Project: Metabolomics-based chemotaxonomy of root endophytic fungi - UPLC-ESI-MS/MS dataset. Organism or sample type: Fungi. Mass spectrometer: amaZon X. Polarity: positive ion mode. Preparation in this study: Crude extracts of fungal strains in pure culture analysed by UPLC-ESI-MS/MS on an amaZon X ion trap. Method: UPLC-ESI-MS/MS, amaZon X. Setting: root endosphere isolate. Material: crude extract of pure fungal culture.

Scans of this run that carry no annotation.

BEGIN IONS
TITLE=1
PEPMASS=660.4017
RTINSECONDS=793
380.3258 999
381.2905 236
658.4039 231
378.2793 124
624.6714 40
382.3334 38
376.2333 34
642.4263 23
375.2612 21
END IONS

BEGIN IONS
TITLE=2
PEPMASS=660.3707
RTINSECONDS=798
380.3202 999
317.1756 451
658.3842 311
381.3442 232
364.1805 145
624.4963 106
640.3640 102
314.2029 98
318.2101 90
412.1581 77
END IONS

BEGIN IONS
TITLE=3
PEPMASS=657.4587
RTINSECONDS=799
410.1465 999
408.2090 398
411.1710 209
317.2027 153
424.1880 121
409.2130 84
364.2242 62
552.2494 56
524.2257 55
381.1479 53
END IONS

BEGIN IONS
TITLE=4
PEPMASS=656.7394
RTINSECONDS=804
410.1637 999
408.1916 463
411.1765 231
409.2182 140
538.2128 69
324.1317 60
317.2338 44
424.2153 43
412.1584 36
381.1308 28
END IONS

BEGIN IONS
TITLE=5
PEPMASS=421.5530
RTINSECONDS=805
403.3027 999
309.2494 317
351.2522 294
404.3224 259
295.1918 198
269.2057 150
365.3265 141
199.1128 138
277.1958 113
225.1588 101
END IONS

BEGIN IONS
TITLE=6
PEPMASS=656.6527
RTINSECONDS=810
410.1573 999
408.1972 413
411.1867 165
409.2215 130
636.3625 81
424.1351 79
637.3522 79
381.1688 69
538.1797 69
434.7197 40
END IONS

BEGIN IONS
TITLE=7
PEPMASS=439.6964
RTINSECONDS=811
313.2020 999
421.3216 645
341.1929 352
327.2020 313
314.2092 288
403.3279 278
422.3501 227
309.1851 203
311.2773 149
342.2213 123
END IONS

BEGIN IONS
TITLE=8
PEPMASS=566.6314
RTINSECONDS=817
341.2838 999
387.2457 997
388.2518 517
387.7543 409
342.2723 201
388.7558 138
507.2405 136
386.2375 97
415.2390 84
389.2401 71
END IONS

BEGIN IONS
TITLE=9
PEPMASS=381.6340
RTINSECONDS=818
339.2393 999
246.1155 857
363.2896 830
159.0221 629
284.0530 601
353.2027 561
266.2093 499
255.2721 480
247.3055 462
247.1194 457
END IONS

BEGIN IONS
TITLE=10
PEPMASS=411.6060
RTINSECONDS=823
393.2298 999
285.1962 650
269.1727 516
351.2933 503
395.3407 409
353.3071 370
392.3173 355
191.0750 302
354.1873 287
394.2682 285
END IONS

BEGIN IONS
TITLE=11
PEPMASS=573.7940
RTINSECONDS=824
455.3585 999
556.3936 984
536.3699 601
555.1069 494
554.5046 455
538.3989 439
529.2178 432
530.5287 395
392.7408 369
553.0989 358
END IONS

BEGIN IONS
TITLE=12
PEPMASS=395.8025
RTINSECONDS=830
311.2056 999
377.2977 797
269.1994 344
293.2156 324
378.2778 264
251.1976 231
312.1965 188
307.2396 164
325.2405 146
271.1882 119
END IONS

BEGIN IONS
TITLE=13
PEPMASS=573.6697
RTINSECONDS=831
556.4493 999
555.3036 515
455.3292 418
538.4796 416
557.3499 379
536.3682 332
554.3424 256
537.1891 202
512.3429 193
539.4888 188
END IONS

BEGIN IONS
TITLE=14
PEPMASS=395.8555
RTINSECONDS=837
311.2109 999
377.2977 846
293.2239 336
269.1613 281
378.2980 271
312.2042 267
251.1416 205
307.1929 201
325.2064 164
271.1393 108
END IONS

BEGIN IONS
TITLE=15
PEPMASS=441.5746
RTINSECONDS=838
423.3049 999
424.2448 550
345.2014 439
331.2350 260
203.2085 198
197.0947 194
329.1036 178
395.3409 160
353.1440 159
315.0724 144
END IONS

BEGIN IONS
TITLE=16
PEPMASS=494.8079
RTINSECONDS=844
270.2888 999
298.3492 158
271.3111 148
478.1933 72
269.3375 69
441.2490 46
475.1026 42
476.1254 41
421.1780 33
447.4203 32
END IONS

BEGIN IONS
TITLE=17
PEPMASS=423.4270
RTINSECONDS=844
405.3164 999
297.2173 980
309.2706 836
311.2276 798
325.2861 262
406.3220 241
269.1805 215
312.2524 194
298.1786 184
310.2522 123
END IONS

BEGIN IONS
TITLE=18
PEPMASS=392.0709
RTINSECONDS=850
149.0033 999
279.0685 346
167.0186 175
150.0535 105
281.1440 75
260.7921 56
280.0758 42
261.0392 32
278.3148 28
227.0759 27
END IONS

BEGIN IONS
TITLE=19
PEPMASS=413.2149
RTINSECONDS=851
301.1266 999
393.3173 362
394.3447 156
302.0802 149
188.9610 123
170.9405 65
309.2702 63
269.1582 57
396.3485 47
383.2675 43
END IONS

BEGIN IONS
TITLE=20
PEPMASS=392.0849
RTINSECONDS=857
149.0201 999
167.0148 294
279.0771 290
278.8142 195
375.2311 139
113.0909 101
259.9556 67
150.0400 66
268.1554 53
249.1637 52
END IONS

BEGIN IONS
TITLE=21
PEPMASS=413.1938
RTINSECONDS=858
393.2817 999
394.3132 253
301.0902 217
395.3336 159
285.1530 150
269.1741 136
353.2470 120
283.2198 105
287.1652 103
383.2183 102
END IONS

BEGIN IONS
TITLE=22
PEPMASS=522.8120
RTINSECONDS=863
298.3632 999
270.3006 746
299.3085 267
255.0914 113
296.3683 112
272.2950 60
271.2757 59
492.7405 52
505.2094 49
477.2538 39
END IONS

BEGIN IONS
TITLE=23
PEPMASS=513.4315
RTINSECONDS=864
479.3615 999
495.2682 731
496.2702 481
478.2329 241
342.1639 210
511.2025 175
497.2292 166
283.1362 135
360.1575 113
460.1808 107
END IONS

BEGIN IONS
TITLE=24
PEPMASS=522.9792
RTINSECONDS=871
465.3293 999
297.1209 511
299.3013 447
255.1558 370
271.3241 224
296.3104 223
503.3929 206
237.1630 187
393.2547 176
239.1055 158
END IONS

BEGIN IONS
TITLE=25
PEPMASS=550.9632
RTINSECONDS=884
298.3458 999
535.3842 314
299.3719 146
296.3154 79
318.2238 39
283.1404 33
462.2825 33
355.2586 29
449.3504 29
491.2409 28
END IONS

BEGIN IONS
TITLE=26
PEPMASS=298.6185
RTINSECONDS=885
269.1787 999
281.1467 285
278.0219 244
280.0563 225
180.0717 220
263.9907 173
255.1158 163
144.0527 162
279.1782 150
251.2093 133
END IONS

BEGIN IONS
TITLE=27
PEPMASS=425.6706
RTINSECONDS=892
326.9909 999
409.3674 861
217.2718 643
370.2407 399
410.2406 350
284.2722 345
380.1155 334
283.0908 319
210.8969 315
365.2421 311
END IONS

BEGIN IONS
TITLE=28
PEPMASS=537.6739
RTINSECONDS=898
255.1469 999
256.1683 137
197.0805 133
497.1797 106
213.0483 81
257.1058 35
491.4210 20
END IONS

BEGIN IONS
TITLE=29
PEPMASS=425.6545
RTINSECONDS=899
407.2726 999
408.3084 378
365.1344 293
409.3317 230
406.3212 193
244.2799 177
379.2505 174
367.2291 173
197.0508 172
239.0949 166
END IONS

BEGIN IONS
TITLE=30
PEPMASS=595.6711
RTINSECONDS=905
313.1636 999
255.1109 281
314.1673 131
271.0920 122
256.1578 51
273.1367 29
272.1237 27
509.2434 24
END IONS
